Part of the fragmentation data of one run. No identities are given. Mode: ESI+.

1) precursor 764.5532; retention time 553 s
Ion m/z  rel. int. %
764.5635  100.0
761.5678  9.3
283.2591  8.6
482.3105  7.2
485.2886  7.2
367.2153  6.6
309.2215  5.8
506.7314  5.8
760.5237  5.8
97.0659  5.6
137.1337  5.6
183.1040  5.6
744.5096  5.3
249.2020  5.1
272.1933  5.1
335.2257  5.1
652.4195  5.1
191.0987  4.9
208.1024  4.9
273.1354  4.9
283.1753  4.9
163.0739  4.7

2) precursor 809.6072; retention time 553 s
Ion m/z  rel. int. %
809.6154  100.0
283.2624  53.5
365.1348  46.8
173.1538  18.7
284.2647  18.4
806.5775  17.8
115.1110  11.5
807.5576  10.3
805.5737  9.7
222.1617  8.5
231.1963  8.5
356.7759  8.2
739.5736  8.2
115.0715  7.9
473.3321  7.9
801.1124  7.9
201.1604  7.6
446.8163  7.6
176.1339  7.3
215.1417  7.3
446.3439  7.3
267.1881  6.9

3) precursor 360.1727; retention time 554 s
Ion m/z  rel. int. %
163.0744  100.0
105.0332  27.1
164.0771  12.3
106.0360  3.2
139.0765  1.9
164.1088  1.8
166.0835  1.7
221.1171  1.7
255.2312  1.7
306.2083  1.7
310.2187  1.7
141.1640  1.5
162.9419  1.5
165.9656  1.5
303.1925  1.4
165.0781  1.4

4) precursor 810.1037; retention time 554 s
Ion m/z  rel. int. %
283.2628  100.0
115.1105  65.3
365.1331  62.6
173.1535  55.8
807.5435  38.8
366.1411  37.4
808.5616  30.6
807.5944  27.9
806.6443  20.4
284.2635  19.7
227.1951  19.0
371.2411  19.0
806.5775  19.0
149.1347  18.4
159.1424  18.4
163.0815  18.4
806.5178  18.4
502.2971  17.7
808.0247  17.7
285.2769  17.0
385.7893  17.0
483.3785  17.0

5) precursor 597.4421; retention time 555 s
Ion m/z  rel. int. %
411.3587  100.0
412.3650  45.8
413.3734  26.3
311.2544  18.2
595.4742  16.5
322.2067  14.4
578.4489  14.0
185.1137  12.3
279.1782  12.3
117.0677  11.9
249.1883  11.9
297.1372  11.4
145.1028  11.0
151.1131  11.0
333.3066  11.0
265.1406  10.6
426.3692  10.6
109.0996  10.2
562.4536  10.2
377.3273  9.7
396.3297  9.7
397.3713  9.7

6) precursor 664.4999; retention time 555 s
Ion m/z  rel. int. %
655.9926  100.0
656.4933  55.0
173.1559  54.2
117.0913  51.9
231.1966  43.4
365.1360  42.6
661.4587  38.0
656.9987  37.2
662.4916  37.2
115.1102  34.9
241.1967  34.9
657.4944  32.5
333.2014  31.8
395.3667  31.8
661.8190  31.8
269.2461  30.2
295.1818  27.9
359.2664  27.9
658.4966  27.9
661.5139  27.9
662.5820  27.9
387.2726  26.3

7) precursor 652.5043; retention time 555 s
Ion m/z  rel. int. %
337.1028  100.0
361.2342  65.0
379.2485  62.0
411.3589  43.3
338.1046  30.4
297.1699  25.1
362.2403  23.2
279.1583  20.5
365.1378  18.2
267.1581  17.9
193.1214  17.5
209.1155  15.6
649.5566  14.8
380.2481  14.5
321.2368  13.7
123.0779  13.3
165.0858  13.3
269.2428  13.3
139.1115  12.9
412.3732  12.9
233.1613  12.2
111.0844  10.6

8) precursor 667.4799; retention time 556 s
Ion m/z  rel. int. %
664.5106  100.0
665.0098  94.5
665.5132  70.8
117.0904  19.1
655.9971  13.6
656.9915  12.5
658.4622  12.5
656.4946  10.5
115.1152  9.9
337.0995  9.6
233.1726  9.2
657.4922  8.3
635.4941  8.1
223.1319  7.9
365.1337  7.2
262.2521  6.8
629.4458  6.8
118.1220  6.4
637.6908  6.4
173.1526  6.1
231.1901  6.1
429.3096  6.1

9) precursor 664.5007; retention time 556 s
Ion m/z  rel. int. %
664.5093  100.0
655.9918  17.1
656.4959  15.7
173.1533  9.0
115.1118  7.4
231.1967  5.5
117.0893  5.4
175.1329  5.2
661.5018  4.6
657.0015  4.4
658.4691  3.9
661.4889  3.9
658.9864  3.4
299.2440  3.1
269.7221  3.1
662.5280  3.0
662.4697  2.9
369.2586  2.9
662.8250  2.6
327.7592  2.5
233.1737  2.5
657.5002  2.3

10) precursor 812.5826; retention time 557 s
Ion m/z  rel. int. %
809.6107  100.0
810.1150  89.3
810.6135  67.4
115.1119  19.3
365.1367  16.5
173.1527  16.1
283.2648  14.9
808.6942  9.7
366.1419  9.3
805.5355  8.9
227.1260  7.4
175.1304  7.2
117.0903  6.8
795.5487  6.8
809.9213  6.6
473.2714  6.4
808.5995  6.4
810.5295  6.4
809.5180  6.0
131.0847  5.8
809.1138  5.8
283.3224  5.6

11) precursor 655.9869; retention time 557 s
Ion m/z  rel. int. %
411.3605  100.0
655.9926  64.8
401.2323  62.9
309.2745  34.8
173.1541  33.0
283.2632  28.8
412.3651  25.4
653.5221  24.6
269.7208  22.0
301.2172  18.6
115.1109  17.0
233.1718  16.3
413.3925  15.9
379.2522  15.5
380.2499  14.0
402.2366  13.6
338.1076  12.9
345.2420  12.9
365.1194  12.5
243.1761  12.1
272.1959  12.1
289.2313  12.1

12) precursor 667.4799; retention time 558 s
Ion m/z  rel. int. %
664.5091  100.0
665.0103  81.8
667.4872  72.7
665.5116  32.8
173.1533  15.3
656.4991  11.8
655.9967  9.4
656.9976  8.7
117.0910  5.3
658.4769  4.6
115.1128  4.1
365.1353  3.9
301.2165  3.5
174.1581  3.4
243.1717  3.4
298.7356  3.1
429.2777  3.0
270.2202  3.0
659.4781  2.7
214.1556  2.4
175.1332  2.2
665.6548  2.2

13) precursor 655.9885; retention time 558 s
Ion m/z  rel. int. %
655.9980  100.0
173.1531  77.9
401.2285  56.6
380.2445  39.4
411.3615  36.9
652.5161  34.5
379.2458  34.1
269.7179  30.1
653.5367  28.5
361.2352  24.1
309.2794  23.3
289.2340  22.1
402.2320  19.7
413.3716  19.3
115.1113  17.7
653.5058  17.3
337.1078  16.5
151.1076  16.1
309.2230  16.1
362.2427  15.7
117.0913  15.3
298.7358  15.3

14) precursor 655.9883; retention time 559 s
Ion m/z  rel. int. %
173.1534  100.0
401.2281  87.3
653.5084  57.5
298.7407  51.4
231.1930  47.5
380.2496  40.9
337.0969  38.7
652.5121  38.7
289.2346  35.9
214.1555  33.2
243.1767  31.5
338.1114  31.5
414.8210  31.5
175.1310  28.2
109.0611  27.1
347.2815  27.1
402.2352  27.1
411.3576  27.1
379.2480  26.5
291.2155  24.9
115.1103  24.3
327.7582  24.3

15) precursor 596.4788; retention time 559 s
Ion m/z  rel. int. %
295.1888  100.0
277.1780  54.2
183.0991  32.9
153.0922  19.8
213.1109  19.8
296.1929  19.5
195.1011  13.4
165.0912  13.1
159.1147  11.8
149.0931  11.6
154.0914  11.6
129.0554  11.3
139.1132  11.3
278.1788  11.3
125.0962  11.1
151.1167  11.1
593.4349  10.8
168.1112  10.5
111.0812  10.3
297.2014  10.3
139.0765  9.5
594.4351  9.3

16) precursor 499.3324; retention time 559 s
Ion m/z  rel. int. %
143.0685  100.0
465.3917  73.0
365.1292  53.9
299.2898  52.4
496.3971  50.8
323.3297  46.1
368.3748  41.3
414.3891  41.3
459.3575  41.3
105.0316  39.7
108.0482  38.1
223.1526  38.1
463.4915  38.1
183.0959  36.5
384.2366  36.5
125.0598  34.9
298.2863  34.9
224.1456  33.3
356.9599  33.3
429.3266  33.3
485.3893  33.3
451.3559  31.7

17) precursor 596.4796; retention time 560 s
Ion m/z  rel. int. %
295.1898  100.0
277.1799  47.4
183.1001  26.1
296.1938  20.5
213.1104  20.3
195.1019  19.6
259.1702  12.5
278.1819  9.8
153.0876  9.7
593.4453  7.3
596.4791  6.6
119.0845  6.2
133.0991  5.6
105.0663  5.5
125.0948  5.5
167.1081  5.3
411.3618  5.3
139.1111  5.2
125.0598  5.0
149.0952  5.0
185.0758  5.0
235.1669  4.9

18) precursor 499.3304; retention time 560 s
Ion m/z  rel. int. %
175.0133  100.0
125.0589  75.8
177.0942  70.7
483.3936  50.0
195.1463  46.5
316.1860  44.8
297.1851  43.1
163.0764  41.4
365.1316  41.4
243.1473  39.7
261.2227  39.7
329.3077  37.9
420.2783  37.9
143.0668  36.2
217.1263  36.2
377.1842  36.2
497.2213  36.2
176.0178  34.5
255.2293  34.5
299.2794  34.5
465.0765  34.5
452.3494  32.8

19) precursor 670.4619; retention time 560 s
Ion m/z  rel. int. %
666.9868  100.0
667.4893  90.5
667.9921  57.5
670.4691  29.7
668.4911  16.6
173.1542  5.7
658.9732  4.3
115.1111  3.2
117.0902  3.1
272.1953  2.7
365.1350  2.5
659.4675  2.4
231.1921  2.4
666.5153  2.4
371.2401  2.2
658.4828  1.9
411.3662  1.8
427.3043  1.8
369.2615  1.7
214.1573  1.6
272.6993  1.6
487.3196  1.6

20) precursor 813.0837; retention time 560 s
Ion m/z  rel. int. %
810.1162  100.0
809.6144  75.5
810.6152  51.7
813.0908  33.5
811.1135  23.8
173.1534  16.4
365.1363  15.2
115.1119  11.3
337.0984  9.4
174.1569  8.6
283.2613  7.2
499.3372  6.8
809.6791  6.8
117.0901  6.6
801.1073  6.4
284.2639  5.5
175.1308  5.1
366.1442  5.1
810.4172  4.7
810.8080  4.5
233.1769  4.2
500.3404  3.9

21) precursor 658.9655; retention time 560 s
Ion m/z  rel. int. %
655.9974  100.0
656.4978  67.7
173.1519  45.1
233.1742  39.1
401.2282  37.8
269.7198  35.6
231.1948  30.7
330.2362  29.1
301.2157  27.7
656.9990  24.5
289.2307  20.4
115.1104  17.4
214.1525  16.0
356.7820  15.5
272.1987  14.7
656.5642  14.7
309.2763  13.9
310.2807  13.9
328.2594  13.9
241.1972  13.6
117.0914  13.3
292.2192  13.0

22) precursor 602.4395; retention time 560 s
Ion m/z  rel. int. %
411.3625  100.0
317.1687  90.9
412.3650  60.0
365.1360  47.3
588.5377  43.6
318.1708  41.8
413.3712  33.6
600.4580  30.0
599.4633  27.3
599.4221  26.4
107.0893  25.4
163.1500  25.4
139.1117  23.6
269.2426  22.7
153.0889  21.8
173.1518  21.8
191.0685  21.8
268.1932  21.8
145.1028  20.9
187.1588  20.9
214.1600  20.9
291.2212  20.9

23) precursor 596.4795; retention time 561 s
Ion m/z  rel. int. %
295.1880  100.0
411.3620  49.4
277.1791  31.5
195.1001  16.8
296.1935  11.0
139.1104  10.1
213.1118  9.7
412.3634  8.7
107.0815  8.2
125.0967  8.2
151.1114  7.0
111.0806  6.9
183.1001  6.7
259.1718  6.2
167.1066  5.0
297.1958  4.8
596.4841  4.6
133.1047  4.3
153.0919  3.8
125.0601  3.5
119.0849  3.4
275.1664  3.4

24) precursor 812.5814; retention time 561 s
Ion m/z  rel. int. %
810.1173  100.0
809.6119  96.6
810.6155  49.6
173.1531  17.1
115.1116  15.3
231.1950  13.6
283.2625  12.1
117.0897  11.8
499.3379  9.0
175.1333  7.9
500.3452  6.1
365.1354  6.0
808.6780  5.7
233.1728  4.8
499.3701  3.9
284.2688  3.5
289.2334  3.5
540.4120  3.5
545.3767  3.3
810.8076  3.3
485.3385  3.2
809.1021  3.1

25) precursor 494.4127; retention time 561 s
Ion m/z  rel. int. %
193.1207  100.0
163.0744  28.9
133.0998  25.5
297.2784  23.0
175.1092  22.4
105.0326  22.0
99.0431  17.4
134.1033  16.0
194.1252  15.6
176.1135  14.5
147.1157  13.7
105.0698  13.5
163.1121  13.1
119.0849  12.7
107.0844  8.9
131.0858  7.5
299.2794  5.9
243.9384  5.7
151.0686  5.5
159.0921  5.3
199.1256  5.3
103.0564  5.1

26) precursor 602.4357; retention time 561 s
Ion m/z  rel. int. %
411.3607  100.0
412.3648  61.3
317.1705  14.3
413.3694  11.9
588.5266  8.6
121.1014  7.1
287.1974  6.9
365.1353  6.5
318.1777  6.2
599.4545  5.9
177.1617  5.2
547.4615  5.2
99.0435  5.0
261.1115  5.0
344.2548  5.0
600.4446  4.6
99.0811  4.5
169.1076  4.5
205.1615  4.5
334.1998  4.5
211.1520  4.3
221.1434  4.3

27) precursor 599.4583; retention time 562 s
Ion m/z  rel. int. %
411.3607  100.0
412.3640  36.8
295.1900  21.7
195.0999  4.9
317.1739  4.9
296.1925  4.8
413.3664  4.7
277.1807  3.9
599.4505  2.4
105.0687  2.4
151.1129  2.0
278.1775  2.0
213.1128  1.9
309.2801  1.8
259.1687  1.8
196.1012  1.6
149.1297  1.5
167.1029  1.5
279.1969  1.4
127.0778  1.3
153.0908  1.3
157.0998  1.3

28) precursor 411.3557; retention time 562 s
Ion m/z  rel. int. %
411.3604  100.0
409.3770  15.1
95.0833  9.3
251.0428  7.8
217.1951  7.1
107.9676  6.2
105.0357  6.0
211.1449  5.4
219.1112  5.2
121.0986  5.0
147.1191  5.0
161.1299  5.0
98.9744  4.7
107.0503  4.7
243.2156  4.7
371.2654  4.7
205.1901  4.5
221.1702  4.5
233.2249  4.5
271.2429  4.5
275.2655  4.5
377.2693  4.5

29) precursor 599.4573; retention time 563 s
Ion m/z  rel. int. %
411.3617  100.0
412.3614  37.7
597.4522  8.4
173.1309  7.5
157.0985  6.4
213.1127  5.3
413.3629  5.1
111.0890  4.8
121.1052  4.8
183.0996  4.8
186.1213  4.8
285.2634  4.8
91.0519  4.4
95.0871  4.4
112.0819  4.4
195.0963  4.4
277.1779  4.4
279.2028  4.4
319.1768  4.4
123.1173  4.2
145.1028  4.2
149.1298  4.2

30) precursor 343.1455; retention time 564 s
Ion m/z  rel. int. %
163.0737  100.0
105.0346  49.8
164.0793  15.1
158.0907  10.4
267.0127  10.0
327.0783  10.0
175.1116  9.6
211.1738  9.3
243.2125  9.3
283.1719  9.3
135.0083  8.9
309.2005  8.9
183.1120  8.5
205.0733  8.5
164.0477  8.1
251.1768  8.1
123.0778  7.7
231.1679  7.3
341.2503  7.3
341.3464  5.0

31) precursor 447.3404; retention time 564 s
Ion m/z  rel. int. %
149.0234  100.0
167.0328  26.9
121.0258  13.2
365.1334  12.9
150.0256  11.8
307.1913  10.8
405.3491  9.7
147.1214  6.7
143.1694  6.2
133.0840  5.9
405.3891  5.9
381.2882  5.6
178.1157  5.4
343.2228  5.4
141.1640  5.1
203.0540  5.1
334.0873  5.1
168.0355  4.3

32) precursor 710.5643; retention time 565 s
Ion m/z  rel. int. %
365.1346  100.0
366.1391  47.7
367.1423  14.6
429.2741  11.8
707.5730  9.7
710.5652  8.2
409.2571  7.4
324.2880  7.0
233.1702  6.8
261.1090  6.5
708.5905  6.3
269.7257  5.9
175.1379  5.7
214.1513  5.7
215.1475  5.7
239.1544  5.7
603.9001  5.7
548.9699  5.5
328.7524  5.3
636.5212  5.3
687.4498  5.3
113.9757  5.1

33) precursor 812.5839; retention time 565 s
Ion m/z  rel. int. %
810.1165  100.0
809.6124  92.9
812.5925  81.5
810.6188  62.1
365.1335  30.8
173.1534  18.8
115.1124  12.8
283.2623  8.4
233.1734  6.9
117.0905  6.4
366.1371  5.9
808.6832  4.3
174.1553  4.3
371.2393  3.3
337.1053  3.2
175.1298  3.1
795.5439  2.9
809.5167  2.9
801.0933  2.8
284.2682  2.7
298.7423  2.7
430.2791  2.6

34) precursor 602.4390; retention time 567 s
Ion m/z  rel. int. %
602.4473  100.0
317.1699  68.7
600.4384  36.7
599.4225  28.3
365.1373  27.1
280.1990  25.9
588.5356  25.9
299.2418  25.3
472.3423  16.3
599.4761  16.3
255.2263  15.7
324.3551  15.1
173.1467  14.4
177.1486  14.4
279.1849  14.4
347.2754  14.4
105.0663  13.9
133.0956  13.9
136.1195  13.9
139.1094  13.9
177.0930  13.9
259.1255  13.9

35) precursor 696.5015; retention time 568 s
Ion m/z  rel. int. %
693.5306  100.0
696.5109  79.7
694.0336  59.7
694.5345  42.8
115.1108  20.5
173.1490  18.9
117.0916  11.9
685.0172  9.6
310.2796  9.4
381.1050  8.0
309.2807  7.2
377.2298  7.2
686.0169  7.2
283.2647  6.5
692.5298  6.3
680.6177  5.8
99.0812  5.3
233.1726  5.3
272.1934  5.1
309.1867  4.9
693.4438  4.9
562.4708  4.8

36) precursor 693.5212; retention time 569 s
Ion m/z  rel. int. %
693.5302  100.0
173.1534  10.1
685.0139  9.0
690.5114  7.6
685.5108  6.2
691.5123  5.8
115.1091  5.1
231.1956  3.9
255.2284  3.6
381.1147  3.6
686.0307  3.6
117.0877  3.5
309.2703  3.1
281.2438  3.0
687.9793  2.7
690.5854  2.7
692.0042  2.5
691.5980  2.4
233.1768  2.4
377.2375  2.2
691.0242  2.2
291.2108  2.2

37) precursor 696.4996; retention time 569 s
Ion m/z  rel. int. %
693.5294  100.0
694.0314  74.8
696.5081  61.8
694.5322  58.6
173.1525  19.1
233.1700  6.4
309.2755  6.3
685.5181  6.1
117.0915  5.3
685.0193  5.3
115.1115  4.6
411.3514  4.3
687.9901  4.1
159.1390  4.0
381.1054  4.0
688.4860  3.9
679.4535  3.8
692.6019  3.8
116.1146  3.6
505.3250  3.6
290.2379  3.5
243.1424  3.3

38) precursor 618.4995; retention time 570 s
Ion m/z  rel. int. %
395.3663  100.0
396.3722  58.5
159.1186  17.7
174.1369  12.9
337.1041  12.4
123.1153  11.5
133.0983  11.5
463.4016  10.6
397.3737  10.0
200.1622  9.7
270.2447  7.9
173.1403  7.6
174.9958  7.6
231.0983  7.6
245.1510  7.6
328.2731  7.6
171.1120  7.4
269.1773  7.4
315.3062  7.4
330.7379  7.4
377.1842  7.4
187.1452  7.1

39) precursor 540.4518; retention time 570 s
Ion m/z  rel. int. %
211.1319  100.0
175.1088  19.5
193.1224  17.3
133.0993  16.3
195.1364  15.4
212.1345  12.6
99.0425  11.8
101.0592  10.3
125.0598  8.8
538.5417  8.6
119.0845  8.1
505.4681  7.9
207.1369  6.4
159.1122  6.2
105.0716  5.8
228.1429  5.8
100.0512  5.6
121.0997  5.6
213.1342  5.6
180.0739  5.4
523.6940  5.1
157.1014  4.9

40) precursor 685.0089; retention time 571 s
Ion m/z  rel. int. %
685.0135  100.0
173.1526  51.5
231.1937  37.4
683.4869  33.0
682.5559  25.7
682.8401  25.1
117.0907  24.3
115.1105  20.8
269.7146  18.1
367.1409  16.1
347.2773  14.3
250.2031  13.7
401.2384  13.7
683.1735  13.2
232.1976  12.9
149.0957  12.6
327.7614  12.6
429.2692  12.6
291.2175  12.0
298.7362  12.0
681.5607  12.0
175.1285  11.7

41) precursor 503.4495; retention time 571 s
Ion m/z  rel. int. %
223.1451  100.0
363.3002  39.0
503.4538  14.3
501.3892  12.7
365.1346  12.4
125.0380  10.4
141.1167  10.0
183.0447  9.6
255.2292  8.9
177.0956  8.5
205.1530  8.5
223.1020  8.1
363.1580  8.1
468.3751  8.1
141.1673  7.7
221.1269  7.7
237.1672  7.7
151.0461  7.3
168.1446  7.3
501.3499  7.0
224.1451  6.6

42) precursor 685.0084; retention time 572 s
Ion m/z  rel. int. %
685.0160  100.0
173.1525  45.5
683.4836  27.4
117.0908  27.1
231.1959  27.1
365.1374  22.9
683.1705  22.6
298.7408  21.0
233.1748  20.3
269.7183  20.3
682.5069  20.0
682.8411  20.0
115.1108  19.4
366.1385  19.0
368.1383  19.0
232.1992  17.7
289.2382  17.7
682.5443  17.7
367.1402  16.8
243.1739  16.1
356.7759  15.5
681.5088  15.5

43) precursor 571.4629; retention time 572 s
Ion m/z  rel. int. %
411.3618  100.0
412.3625  37.9
413.3712  14.1
95.0852  8.8
365.1338  8.2
569.4114  7.7
105.0683  6.9
311.1859  6.9
107.0449  6.4
119.0845  6.4
137.1350  6.4
225.1648  6.4
230.1744  6.4
279.2346  6.4
369.2951  6.4
537.0129  6.4
553.4334  6.1
106.0406  5.8
131.0802  5.8
147.1154  5.8
184.8893  5.8
286.2280  5.8

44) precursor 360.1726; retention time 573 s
Ion m/z  rel. int. %
163.0747  100.0
105.0332  37.6
164.0790  12.0
106.0373  2.9
311.1684  1.7
153.0963  1.5
134.0652  1.3
273.2472  1.3
165.0866  1.3
358.2608  1.3
107.9678  1.2
162.0928  1.2
156.1941  1.1

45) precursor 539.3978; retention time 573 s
Ion m/z  rel. int. %
539.4051  100.0
255.1530  15.3
283.1623  13.5
537.2322  12.5
537.4348  12.5
537.1946  9.4
226.1741  9.0
257.2469  9.0
108.0894  8.7
149.1321  8.7
233.1853  8.7
106.0733  8.3
145.1003  8.3
157.1197  8.3
195.1406  8.3
197.1147  8.0
209.1187  8.0
175.0194  7.6
223.1287  7.6
282.2777  7.6
120.9651  7.3
146.1055  7.3

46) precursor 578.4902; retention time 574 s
Ion m/z  rel. int. %
313.3101  100.0
314.3121  28.6
527.4606  23.5
419.3700  20.0
357.3403  19.2
578.4988  18.8
337.0956  16.9
541.4352  16.1
528.4613  15.7
175.0141  15.3
279.2372  13.7
537.4317  12.9
401.3595  12.5
107.0852  11.8
576.4293  11.8
95.0890  11.0
171.1016  11.0
575.4999  11.0
227.1790  10.6
275.2488  10.6
563.5758  10.6
440.8206  10.2

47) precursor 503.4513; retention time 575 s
Ion m/z  rel. int. %
223.1447  100.0
363.2990  21.9
224.1473  19.2
365.1349  15.7
503.4541  11.7
125.0353  11.4
364.3000  9.6
501.3362  9.0
500.3497  8.7
250.9057  8.5
155.1101  7.6
179.0906  7.6
200.1801  7.6
261.1068  7.6
145.0979  7.0
199.1661  7.0
349.2860  7.0
501.3977  7.0
137.0350  6.7
184.1114  6.4
365.3017  6.1
437.2090  6.1

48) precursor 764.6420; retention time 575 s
Ion m/z  rel. int. %
283.2620  100.0
762.6467  21.9
307.2574  21.1
284.2706  18.6
337.1101  18.6
361.2320  18.1
309.2757  16.4
253.8430  14.3
555.3840  14.3
728.6045  13.1
264.1742  12.7
338.1183  12.2
760.5323  12.2
761.5668  12.2
105.0682  11.4
560.9359  11.0
747.5979  11.0
242.1716  10.5
610.5675  10.5
121.0635  10.1
245.2300  10.1
298.7361  10.1

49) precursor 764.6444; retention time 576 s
Ion m/z  rel. int. %
283.2610  100.0
284.2638  35.2
762.6797  20.4
762.5462  19.4
351.2155  15.1
307.2597  14.4
285.2682  13.4
175.1395  12.7
747.5991  12.3
323.2841  11.6
233.0760  11.3
445.2887  10.6
308.2628  10.2
143.1170  9.5
303.2235  9.5
212.1340  9.2
761.5449  9.2
105.0703  8.8
139.0788  8.8
167.1047  8.8
311.2894  8.8
755.2454  8.8

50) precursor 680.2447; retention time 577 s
Ion m/z  rel. int. %
365.1339  100.0
337.1031  58.7
366.1369  22.6
338.1050  20.0
678.5009  8.0
367.1379  5.5
678.4583  5.1
339.1049  4.5
173.1554  4.4
676.9802  3.7
677.6100  3.6
233.1739  3.5
269.7200  3.3
664.4536  3.3
175.1273  3.2
147.0973  3.0
243.1834  3.0
405.7893  3.0
342.9170  2.9
214.1537  2.8
284.1931  2.8
386.3789  2.8

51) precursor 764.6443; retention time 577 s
Ion m/z  rel. int. %
283.2625  100.0
307.2641  24.6
284.2631  23.9
233.1787  18.1
291.1970  16.4
747.6024  15.4
323.2895  14.3
762.6420  13.0
234.1791  12.3
761.5891  12.3
267.1572  11.6
762.5645  10.9
761.5264  10.6
277.2215  9.6
461.2660  9.6
233.1094  9.2
247.1753  9.2
466.4536  9.2
269.7157  8.9
308.2660  8.9
428.2964  8.9
565.4559  8.9

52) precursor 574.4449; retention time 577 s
Ion m/z  rel. int. %
574.4513  100.0
261.1449  78.9
262.1511  28.7
572.4808  16.6
365.1345  16.1
261.1069  14.3
338.0964  14.3
129.9875  12.6
223.0515  12.6
446.7722  12.1
167.0636  11.7
572.4052  11.7
283.2584  11.2
305.2486  11.2
121.1029  10.8
195.0601  10.8
229.1108  10.8
163.1093  10.3
269.2164  10.3
290.1801  10.3
571.4208  10.3
337.1089  9.9

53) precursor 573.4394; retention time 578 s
Ion m/z  rel. int. %
283.2616  100.0
536.9943  60.0
337.0968  52.3
196.1167  44.6
117.0720  43.1
139.0765  43.1
293.2396  41.5
116.0802  40.0
571.4510  40.0
152.0770  36.9
223.1442  36.9
255.2038  36.9
261.1489  36.9
451.3223  36.9
181.1212  35.4
507.4000  35.4
125.0597  33.8
234.1822  33.8
323.1207  33.8
407.2404  32.3
437.8745  32.3
555.4233  32.3

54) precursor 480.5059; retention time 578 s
Ion m/z  rel. int. %
480.5118  100.0
256.2621  15.6
435.3635  14.5
225.0358  10.3
243.1814  9.9
142.9435  9.5
177.0913  8.8
195.1184  8.8
217.0764  8.8
301.0636  8.8
98.0705  8.0
137.0953  8.0
141.1133  8.0
478.3443  8.0
173.1518  7.6
232.9031  7.6
239.1427  7.6
175.0089  7.3
282.0054  7.3
374.1169  7.3
283.1765  6.1

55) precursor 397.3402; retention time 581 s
Ion m/z  rel. int. %
395.3664  100.0
145.1004  52.4
195.1234  35.9
378.3346  35.9
182.0858  29.1
123.1197  27.2
360.3410  26.2
377.3426  23.3
115.0542  22.3
121.0986  22.3
139.1445  22.3
169.1001  22.3
255.2134  22.3
117.0677  21.4
135.1177  21.4
143.0125  21.4
158.9618  20.4
175.1063  20.4
262.2616  20.4
269.2231  20.4
107.0502  19.4
119.0876  19.4

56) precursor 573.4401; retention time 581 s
Ion m/z  rel. int. %
573.4476  100.0
261.1385  9.3
571.4409  8.8
337.0957  7.3
365.1392  7.3
190.1106  6.1
193.1213  6.1
571.5095  6.1
323.2995  5.8
329.2717  5.8
570.9250  5.8
216.1606  5.6
275.1599  5.6
567.9457  5.6
257.1482  5.3
170.0786  5.1
261.1134  5.1
337.1212  5.1
358.2758  5.1
570.4487  5.1
157.1247  4.8
217.8563  4.8

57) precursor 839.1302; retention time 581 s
Ion m/z  rel. int. %
839.1318  100.0
231.1935  33.1
337.0974  22.5
309.2764  21.9
835.5599  20.5
310.2792  17.6
837.6238  16.2
227.1991  13.9
115.1089  13.6
836.5449  13.6
233.1766  13.2
173.1542  12.9
836.6633  12.9
295.2859  11.9
289.2293  10.9
232.1997  10.3
662.6069  9.6
837.5448  9.6
137.0628  8.9
836.0289  8.9
504.7194  8.3
117.0871  7.9

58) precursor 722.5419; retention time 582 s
Ion m/z  rel. int. %
722.5516  100.0
283.2623  21.9
720.6320  17.6
117.0917  11.2
173.1552  9.9
381.1084  6.9
714.5374  6.9
175.1327  6.0
115.1116  4.7
720.8969  4.4
284.2691  3.9
307.2643  3.9
714.0364  3.9
720.5656  3.8
365.1361  3.7
719.5347  3.6
543.3997  3.4
505.3363  3.3
309.2716  3.2
382.1066  3.1
719.8818  3.1
177.1111  3.0

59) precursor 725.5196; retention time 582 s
Ion m/z  rel. int. %
723.0549  100.0
722.5526  61.0
723.5563  34.5
722.3224  18.1
173.1523  13.8
117.0890  11.0
714.0363  10.9
115.1099  7.7
337.1027  7.7
365.1436  6.4
381.1105  5.8
723.3163  5.6
722.6344  5.0
233.1757  4.9
356.7836  4.8
284.2648  4.7
159.1424  4.5
722.9783  4.4
115.0747  4.1
722.1986  4.1
232.1999  3.6
309.2846  3.5

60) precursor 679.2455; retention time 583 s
Ion m/z  rel. int. %
365.1351  100.0
337.1051  59.5
366.1376  32.1
338.1059  14.6
361.2358  13.8
283.2639  13.2
663.4547  5.4
676.6174  5.1
677.4954  4.9
147.1167  4.8
676.5189  4.7
362.2430  3.9
233.1750  3.8
367.1403  3.8
463.3592  3.8
339.1120  3.7
343.2270  3.6
377.2329  3.6
115.1106  3.4
267.1590  3.3
301.7128  3.1
173.1567  3.0

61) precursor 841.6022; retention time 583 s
Ion m/z  rel. int. %
839.1365  100.0
838.6367  76.8
839.6396  57.3
115.1122  23.0
173.1539  17.2
227.1981  15.4
365.1310  14.0
830.1190  13.7
338.1022  11.3
117.0901  11.0
662.6022  11.0
547.3597  9.9
838.2512  9.9
487.3188  9.6
485.3327  9.3
771.4171  9.3
663.5983  9.0
505.3452  8.7
644.5926  8.7
214.1602  8.1
298.7399  8.1
618.4587  8.1

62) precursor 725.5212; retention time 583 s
Ion m/z  rel. int. %
722.5501  100.0
723.0531  91.0
725.5308  78.9
723.5546  62.0
173.1522  18.3
722.3226  12.4
117.0919  9.3
115.1113  8.6
337.1010  6.3
714.0361  6.0
714.5444  5.5
231.1938  5.5
721.3176  4.4
723.3196  4.1
715.0423  4.0
717.0159  3.6
722.6456  3.4
175.1353  3.3
715.5402  3.1
716.0446  3.1
369.2570  3.0
723.6384  3.0

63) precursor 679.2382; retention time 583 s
Ion m/z  rel. int. %
365.1350  100.0
337.1041  49.8
366.1372  21.2
338.1072  14.6
361.2353  11.4
676.6050  10.1
379.2477  6.7
283.2618  5.9
284.2636  5.1
677.6042  4.9
367.1422  4.1
677.4802  3.5
231.1976  3.3
380.2395  2.9
676.5040  2.9
439.1999  2.8
307.2533  2.7
377.2346  2.6
301.7162  2.6
193.1270  2.5
640.4802  2.5
239.1156  2.3

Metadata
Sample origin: Homo sapiens
Mass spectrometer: maXis
Material: skin swab
Study: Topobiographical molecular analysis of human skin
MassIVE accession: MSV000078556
